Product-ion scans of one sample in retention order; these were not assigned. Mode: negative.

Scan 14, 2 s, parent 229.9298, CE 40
79.9121 6
201.0718 33
202.0788 100
202.1003 10
203.0865 83

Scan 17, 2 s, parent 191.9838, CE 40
59.0139 100
61.9889 9
132.9706 10
134.9459 6
145.8654 10
176.9609 10

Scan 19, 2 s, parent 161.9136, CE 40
51.9386 1
61.9883 1
99.9259 2
115.9207 100
117.9286 13
120.0322 2
141.8289 1
143.9254 2
161.9140 18

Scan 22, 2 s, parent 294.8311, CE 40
96.9603 9
116.9286 36
176.8949 9
194.9061 12
201.0717 27
202.0788 99
203.0866 74
259.8177 29
276.8210 100
294.8320 24

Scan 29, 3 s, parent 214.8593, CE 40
61.9883 9
114.9340 31
116.9286 46
122.0422 5
162.0139 5
168.9029 5
186.9107 7
197.8566 100
201.0707 25
202.0788 82
203.0866 66
214.8595 79

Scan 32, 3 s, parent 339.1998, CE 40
108.9975 3
149.8425 4
174.8203 3
183.0124 39
199.8518 7
201.0707 30
202.0788 95
203.0868 86
246.0019 3
339.1997 100

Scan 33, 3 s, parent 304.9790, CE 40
85.0295 8
144.9049 6
162.9166 24
177.9035 13
178.9113 4
198.7625 4
201.0724 33
201.9406 4
202.0788 100
203.0870 76
218.9422 6
304.9801 17

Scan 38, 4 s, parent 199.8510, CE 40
61.9885 9
99.9261 28
111.0254 7
199.8509 100

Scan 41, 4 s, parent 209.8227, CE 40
63.8908 4
97.9319 4
99.9258 28
130.0081 3
132.8513 3
135.8952 5
201.0712 33
202.0788 100
203.0866 88
209.8231 60

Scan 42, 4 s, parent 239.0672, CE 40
59.0139 66
61.9886 15
115.9204 21
116.9287 45
142.9254 14
176.8961 10
194.9060 32
196.9800 9
201.0717 29
202.0788 100
203.0867 86
207.0417 8
223.0285 29
239.0676 59

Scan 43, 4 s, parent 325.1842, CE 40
183.0122 32
184.0210 5
201.0720 25
202.0788 100
203.0867 84
325.1848 87

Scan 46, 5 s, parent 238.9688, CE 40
59.0139 79
61.9884 17
76.0311 3
115.9208 19
116.9286 46
135.9658 5
142.9251 13
194.9056 38
196.9796 11
201.0708 30
202.0788 100
203.0865 96
207.0417 15
223.0289 22

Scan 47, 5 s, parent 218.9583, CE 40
59.0139 13
61.9884 8
115.9557 15
116.9287 15
117.9283 5
118.9264 6
159.9452 22
162.9160 9
174.9692 10
178.9116 4
201.0707 23
201.8501 48
202.0788 100
203.0865 98

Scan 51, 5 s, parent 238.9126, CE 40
59.0138 70
61.9885 11
115.9210 17
116.9286 47
142.9251 9
194.9056 42
196.9792 10
201.0710 35
202.0788 100
203.0863 100
207.0413 15
220.9028 6
223.0280 27
238.9122 7

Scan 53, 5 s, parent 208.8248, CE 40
134.8949 12
201.0718 29
202.0788 100
203.0868 92
208.8248 37

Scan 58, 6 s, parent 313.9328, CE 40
201.0711 28
202.0788 100
203.0866 88
206.2644 4
211.8300 3
254.8257 5
254.9206 9
269.9442 30
271.9233 6
313.9323 18

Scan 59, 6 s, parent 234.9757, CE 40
59.0138 100
60.0171 5
80.9652 2
89.9783 3
116.9286 9
133.9676 6
177.9580 4
190.8485 2
192.9846 1
194.9816 10
201.0714 5
202.0788 20
203.0864 16

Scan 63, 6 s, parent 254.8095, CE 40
85.1083 3
115.9207 14
154.9471 6
201.0716 27
202.0788 100
203.0867 80
212.9153 6
254.8085 15

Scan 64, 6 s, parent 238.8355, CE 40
59.0138 52
61.9885 12
115.9210 11
116.9287 29
142.9252 7
194.9053 18
196.9808 8
201.0720 30
202.0788 100
203.0868 84
207.0409 11
220.9022 4
223.0280 18
238.8365 20

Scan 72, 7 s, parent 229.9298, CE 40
51.0633 3
179.9734 3
185.9145 3
201.0713 31
202.0572 2
202.0788 100
203.0869 85
223.8288 3

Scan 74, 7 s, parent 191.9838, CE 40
59.0139 100
99.9261 9
115.9567 7
130.9766 6
132.9708 15
176.9603 13

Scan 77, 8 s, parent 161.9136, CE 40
61.8910 2
64.9805 1
66.0099 4
74.9649 2
99.9263 2
115.9208 100
117.9287 13
120.0325 2
143.9252 3
161.9140 21

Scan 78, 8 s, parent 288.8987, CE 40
60.0483 3
76.9021 3
201.0717 29
202.0788 100
203.0867 89
226.8986 4
229.8854 55
244.9091 24
246.8887 8
261.8750 6
270.8886 5
288.8970 19

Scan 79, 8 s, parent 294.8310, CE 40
96.9602 6
116.9281 14
176.8959 7
194.9068 4
201.0721 33
202.0540 3
202.0788 100
203.0867 84
225.8878 3
259.8181 10
276.8210 41
294.8315 10

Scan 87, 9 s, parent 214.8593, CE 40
59.0139 3
61.9884 5
66.9285 3
114.9338 16
116.9286 18
155.9107 3
186.9108 3
197.8565 38
201.0719 24
202.0788 100
203.0868 83
214.8593 29

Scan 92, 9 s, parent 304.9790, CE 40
85.0298 7
100.9340 3
144.9058 4
162.9162 14
177.9039 9
178.9112 5
201.0718 28
201.9404 4
202.0542 4
202.0788 100
203.0869 83
218.9430 8
244.8520 3
304.9777 15

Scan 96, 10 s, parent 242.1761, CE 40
67.9377 2
181.1602 8
201.0711 28
202.0788 100
203.0868 85
225.1504 10
242.1761 31

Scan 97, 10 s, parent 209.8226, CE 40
84.9907 9
99.9259 22
201.0717 31
202.0788 100
203.0869 85
209.8233 53

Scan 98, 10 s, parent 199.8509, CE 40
64.3045 11
68.2724 9
99.9258 59
157.6248 10
199.8514 100

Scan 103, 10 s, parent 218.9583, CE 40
59.0140 8
61.9883 6
115.9553 8
116.9289 10
117.9287 5
118.9265 4
144.9055 3
159.9451 12
174.9686 6
201.0711 27
201.8505 35
202.0788 100
203.0584 4
203.0864 86

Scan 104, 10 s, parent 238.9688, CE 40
59.0139 56
61.9885 10
115.9210 11
116.9287 32
135.9652 4
142.9252 7
176.8963 5
194.9058 25
196.9800 8
201.0717 25
202.0788 100
203.0869 88
207.0412 10
223.0283 21

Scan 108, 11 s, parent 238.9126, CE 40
59.0139 60
61.9885 13
115.9212 12
116.9288 36
142.9254 9
176.8956 5
194.9058 23
196.9800 10
201.0714 26
202.0788 100
203.0868 96
207.0420 8
223.0285 22
238.9139 7

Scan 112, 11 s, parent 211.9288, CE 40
59.0139 14
64.9705 7
99.9258 5
108.9263 5
149.9188 11
151.8984 5
152.9164 9
167.9294 100
169.9089 45
185.9404 51
187.9198 23
201.0717 24
202.0788 83
203.0871 67

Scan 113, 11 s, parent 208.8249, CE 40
99.9260 5
105.9156 3
134.8943 15
137.0472 3
161.0211 3
201.0719 27
202.0788 100
203.0488 3
203.0867 91
208.8250 26

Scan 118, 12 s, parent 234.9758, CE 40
59.0138 100
60.0171 6
61.0180 1
80.9650 2
89.9786 4
116.9285 9
133.9681 6
177.9575 5
190.8496 2
192.9832 2
194.9815 10
201.0716 6
202.0788 22
203.0866 20

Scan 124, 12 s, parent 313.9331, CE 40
83.0829 3
201.0714 28
202.0788 100
203.0868 82
254.9240 4
269.9433 27
271.9246 5
311.2112 3
313.9330 16

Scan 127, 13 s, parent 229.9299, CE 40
54.0291 3
201.0711 33
202.0559 2
202.0788 100
203.0867 91

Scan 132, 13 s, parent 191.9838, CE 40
59.0139 100
61.9883 6
132.9705 10
145.8649 6
147.8889 6
176.9610 11

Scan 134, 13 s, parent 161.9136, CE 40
52.9928 1
61.9882 2
66.0099 2
115.9208 100
117.9284 13
143.9262 2
151.0478 1
161.9135 21

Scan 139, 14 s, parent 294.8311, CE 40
96.9604 8
116.9282 21
176.8961 9
194.9078 5
201.0715 23
202.0788 100
203.0869 79
216.8186 4
259.8191 15
276.8208 58
276.8553 7
294.8306 9

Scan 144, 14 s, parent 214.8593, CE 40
51.0309 4
61.9887 10
114.9340 24
116.9289 29
129.1544 4
170.9248 5
197.8569 69
201.0712 36
202.0788 100
203.0866 100
214.8598 47

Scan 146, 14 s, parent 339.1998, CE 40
86.0187 3
175.9524 3
183.0125 37
199.8511 5
201.0718 28
202.0788 78
202.1031 4
203.0344 4
203.0865 72
339.2005 100

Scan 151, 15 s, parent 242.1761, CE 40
68.0605 4
181.1606 16
201.0727 25
202.0788 100
203.0865 93
225.1500 17
242.1769 41

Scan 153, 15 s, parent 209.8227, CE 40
84.9908 13
99.9258 30
193.0230 5
201.0712 32
202.0563 8
202.0788 100
203.0867 90
209.8229 70

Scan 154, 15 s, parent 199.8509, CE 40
59.0521 9
61.9886 10
97.9384 8
99.9261 26
174.1504 8
181.1532 8
199.8514 100

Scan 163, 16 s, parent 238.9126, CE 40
59.0138 75
61.9886 20
115.9210 21
116.9286 45
142.9251 7
176.8955 8
194.9057 39
196.9787 12
201.0711 29
202.0788 100
203.0868 86
207.0415 13
223.0284 32
238.9132 6

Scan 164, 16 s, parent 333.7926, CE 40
184.8075 5
199.8523 13
201.0721 29
202.0788 100
203.0869 87
274.7798 6
289.8034 8
292.7905 11

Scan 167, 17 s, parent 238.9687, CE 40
59.0139 56
61.9883 13
115.9208 20
116.9287 32
135.9657 5
142.9254 9
176.8957 4
194.9064 26
196.9796 8
201.0714 27
202.0788 95
203.0868 100
207.0412 9
223.0282 19

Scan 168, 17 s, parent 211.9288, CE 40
59.0140 14
64.9705 5
76.9703 5
99.9261 5
108.9265 7
149.9196 13
152.9167 10
167.9293 100
169.9088 46
185.9401 54
187.9197 16
201.0711 23
202.0788 78
203.0868 72

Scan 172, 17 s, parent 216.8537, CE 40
59.0138 22
61.9885 2
99.9258 4
116.9286 85
174.9925 6
199.8511 100
201.0716 7
202.0788 23
203.0869 23
216.8538 73

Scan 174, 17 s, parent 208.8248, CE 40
50.9976 2
96.9605 4
134.8947 8
201.0717 29
202.0788 100
203.0867 94
208.8251 27

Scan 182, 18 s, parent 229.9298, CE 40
174.9643 3
201.0714 31
202.0788 100
203.0865 96

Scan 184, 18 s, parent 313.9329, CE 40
97.9675 3
201.0713 34
202.0788 100
203.0869 81
254.9230 6
269.9442 27
271.9239 3
272.8413 3
313.9350 11

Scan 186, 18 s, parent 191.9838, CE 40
54.3220 7
59.0138 100
80.5647 9
132.9714 12
176.9604 15

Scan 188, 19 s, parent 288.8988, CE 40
105.8720 2
201.0718 31
202.0788 100
203.0869 78
228.8767 3
229.8859 49
230.8556 3
244.9095 23
246.8895 8
261.8760 3
270.8902 3
288.8973 15

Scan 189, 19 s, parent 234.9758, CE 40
59.0139 100
60.0171 6
80.9653 2
89.9784 3
116.9286 10
133.9679 5
177.9581 4
190.8494 2
192.9849 2
194.9816 12
201.0720 7
202.0788 27
203.0869 21

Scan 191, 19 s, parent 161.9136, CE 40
61.9885 2
65.9910 2
82.0239 1
115.9207 100
116.9284 2
117.9287 16
118.9267 2
143.9259 4
161.9140 21

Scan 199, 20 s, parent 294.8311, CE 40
96.9603 10
98.9559 6
116.9285 21
139.9244 3
176.8956 10
194.9059 6
201.0718 30
202.0788 100
203.0868 91
221.1531 4
251.0920 4
259.8178 15
276.8210 50
294.8333 9

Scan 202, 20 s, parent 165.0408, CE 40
74.9908 13
91.0221 6
93.0014 5
149.0097 100
165.0408 24

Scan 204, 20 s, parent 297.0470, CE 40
74.9907 4
149.0096 59
183.0117 8
201.0709 21
202.0565 4
202.0788 70
202.1029 3
203.0868 66
223.0264 4
254.9701 3
264.9846 34
278.8206 7
281.0151 13
297.0471 100

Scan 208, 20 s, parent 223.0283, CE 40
74.9908 34
75.9901 14
93.0012 12
94.0003 3
149.0098 13
150.0103 18
162.8788 3
201.0712 28
202.0788 100
203.0865 77
205.0934 3
207.9975 16

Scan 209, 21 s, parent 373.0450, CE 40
74.9908 13
89.0432 6
91.0221 32
150.9892 6
201.0712 13
202.0788 48
203.0866 42
208.9764 34
225.0065 52
266.9651 6
282.9952 8
357.0141 100
358.9939 16
373.0457 14

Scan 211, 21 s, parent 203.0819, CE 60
59.0138 59
67.9304 11
201.0717 100

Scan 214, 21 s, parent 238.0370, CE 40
59.0138 3
60.0172 1
102.0098 14
178.0162 8
179.0240 2
201.0719 3
202.0788 11
203.0868 9
206.0109 100
238.0372 33

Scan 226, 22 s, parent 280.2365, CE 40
201.0717 1
202.0788 4
203.0869 3
280.2366 100

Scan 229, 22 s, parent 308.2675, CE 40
201.0715 2
202.0788 7
203.0864 6
308.2673 100

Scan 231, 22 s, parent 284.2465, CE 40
201.0716 30
202.0788 100
203.0869 85

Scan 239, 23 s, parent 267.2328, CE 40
96.9601 1
98.9561 9
98.9643 2
201.0720 2
202.0788 7
203.0867 7
209.0717 1
223.0873 2
224.0943 1
251.0817 1
252.0907 4
267.2330 100

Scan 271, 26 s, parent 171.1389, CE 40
171.1017 1
171.1085 1
171.1392 100

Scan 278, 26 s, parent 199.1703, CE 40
199.1227 1
199.1326 1
199.1705 100
199.2451 1

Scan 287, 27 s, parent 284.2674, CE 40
201.0717 2
202.0788 7
203.0866 6
284.2675 100

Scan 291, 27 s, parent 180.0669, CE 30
71.5936 100
80.3329 96
98.8677 87
109.5902 87
121.6419 84

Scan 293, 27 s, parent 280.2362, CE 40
59.0139 1
201.0712 2
202.0788 8
203.0865 7
280.2366 100

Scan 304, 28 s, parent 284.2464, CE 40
74.0248 14
201.0717 32
202.0788 100
203.0871 95

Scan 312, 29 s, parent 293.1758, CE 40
59.0139 4
71.0140 8
96.9602 7
177.0925 5
192.1161 8
193.1598 3
201.0718 4
202.0788 14
203.0873 12
205.1238 6
220.1472 48
221.1551 100
236.1059 65
293.1786 16

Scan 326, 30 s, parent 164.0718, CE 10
106.1233 6
164.0717 100

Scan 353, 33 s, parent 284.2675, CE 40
74.0247 3
201.0713 12
202.0788 45
203.0863 37
284.2675 100

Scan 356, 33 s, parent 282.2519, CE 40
193.2286 1
201.0711 7
202.0537 1
202.0788 24
203.0867 22
282.2520 100

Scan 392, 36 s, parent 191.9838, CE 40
59.0139 100
61.0849 6
79.9576 9
80.9654 22
132.9702 9
176.9613 16

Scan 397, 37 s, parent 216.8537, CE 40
53.9464 2
59.0139 58
114.0971 2
116.9288 39
174.9927 20
179.8323 2
199.8513 46
201.0715 31
202.0788 100
202.1031 3
203.0509 4
203.0868 81
216.8541 32

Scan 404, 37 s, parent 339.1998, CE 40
183.0121 37
201.0715 26
202.0788 97
203.0869 80
277.2562 3
296.9944 3
321.2422 3
339.2004 100

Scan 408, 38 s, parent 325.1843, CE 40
183.0124 35
201.0711 34
202.0788 100
203.0868 97
245.0786 3
325.1841 82

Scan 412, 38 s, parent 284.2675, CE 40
122.1088 3
181.2183 3
201.0719 23
202.0788 68
203.0866 70
240.0721 2
284.2679 100

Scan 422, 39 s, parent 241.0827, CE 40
59.0140 19
103.0989 3
182.1671 4
198.0674 3
201.0719 29
202.0574 2
202.0788 100
203.0869 94
233.8016 3
241.0831 13

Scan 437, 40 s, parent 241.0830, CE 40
59.9822 3
181.1600 30
201.0714 32
202.0788 100
202.1031 4
203.0866 88
224.1654 10
225.1497 58

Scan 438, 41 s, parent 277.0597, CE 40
67.0701 3
201.0712 31
202.0566 4
202.0788 100
203.0869 87
205.1598 13
233.1556 6

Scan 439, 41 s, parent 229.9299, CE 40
61.9795 3
201.0718 25
202.0788 100
203.0867 84

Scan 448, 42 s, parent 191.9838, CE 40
59.0139 100
132.9711 15
176.9600 6

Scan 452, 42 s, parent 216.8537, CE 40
59.0139 74
89.9319 3
116.9286 71
126.9313 3
168.0686 3
174.9922 21
199.8510 79
199.8732 5
201.0717 27
202.0788 100
203.0519 3
203.0871 88
216.8540 62

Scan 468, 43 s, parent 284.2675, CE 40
58.9866 3
69.0807 3
78.9597 4
105.9098 3
132.0414 4
185.8676 3
201.0720 31
202.0788 100
203.0867 89
206.7684 3
284.2680 97

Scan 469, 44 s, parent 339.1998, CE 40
183.0123 33
201.0715 31
202.0788 98
203.0869 88
203.9026 3
339.2001 100

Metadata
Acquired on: Thermo Orbitrap Exploris 120
Run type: pooled QC
Sample: material: Colon; chromatography: HILIC; Premier ZHILIC column (2.1 × 100 mm, 1.7 μm)
Title: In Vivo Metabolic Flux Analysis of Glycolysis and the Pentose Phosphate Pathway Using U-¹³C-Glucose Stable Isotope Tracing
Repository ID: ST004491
